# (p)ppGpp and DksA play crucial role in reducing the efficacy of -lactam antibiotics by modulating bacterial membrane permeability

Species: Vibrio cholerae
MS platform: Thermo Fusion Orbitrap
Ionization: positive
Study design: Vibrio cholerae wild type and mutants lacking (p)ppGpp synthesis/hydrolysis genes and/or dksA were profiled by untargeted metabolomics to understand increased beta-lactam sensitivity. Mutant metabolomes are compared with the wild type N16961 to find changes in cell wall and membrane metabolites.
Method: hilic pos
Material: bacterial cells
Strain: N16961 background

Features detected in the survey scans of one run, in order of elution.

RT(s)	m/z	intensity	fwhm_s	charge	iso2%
534	537.1657	7.0e3	115	-	-
536	408.7411	5.9e3	83	-	-
536	408.6261	5.6e3	44	-	-
539	108.0809	5.8e3	117	-	-
539	198.8760	5.3e3	14	-	-
541	242.2843	8.5e3	193	-	-
541	308.7844	5.7e3	32	-	-
543	456.6315	6.8e3	105	-	-
543	378.6809	6.8e3	337	-	-
543	306.2639	6.1e3	96	-	-
543	152.1282	5.3e3	73	-	-
545	167.0485	5.4e3	133	-	-
545	544.5117	5.3e3	27	-	-
550	322.7611	6.2e3	145	-	-
550	454.8711	5.5e3	94	-	-
550	179.1278	5.4e3	41	-	-
553	288.7819	9.5e3	168	-	-
553	520.6294	6.3e3	165	-	-
557	382.6988	1.5e4	300	-	-
557	392.6518	6.6e3	103	-	-
559	444.4049	6.7e3	211	-	-
559	306.2428	6.5e3	121	-	-
559	227.2006	5.8e3	51	-	-
561	472.5765	6.9e3	35	-	-
561	596.7033	6.1e3	105	-	-
562	210.8469	5.3e3	43	-	-
564	572.6770	8.3e3	328	-	-
564	289.1412	7.7e3	160	-	-
564	508.6792	6.2e3	254	-	-
564	144.1020	5.6e3	60	-	-
566	180.8716	5.9e3	39	-	-
566	474.6030	5.9e3	163	-	-
568	287.7799	7.4e3	330	-	-
568	562.6272	6.1e3	193	-	-
568	188.1281	5.7e3	41	-	-
568	418.6758	5.5e3	60	-	-
569	402.6680	9.1e3	287	-	-
569	334.3034	6.6e3	140	-	-
571	611.1847	6.8e3	78	-	-
571	388.3422	6.5e3	117	-	-
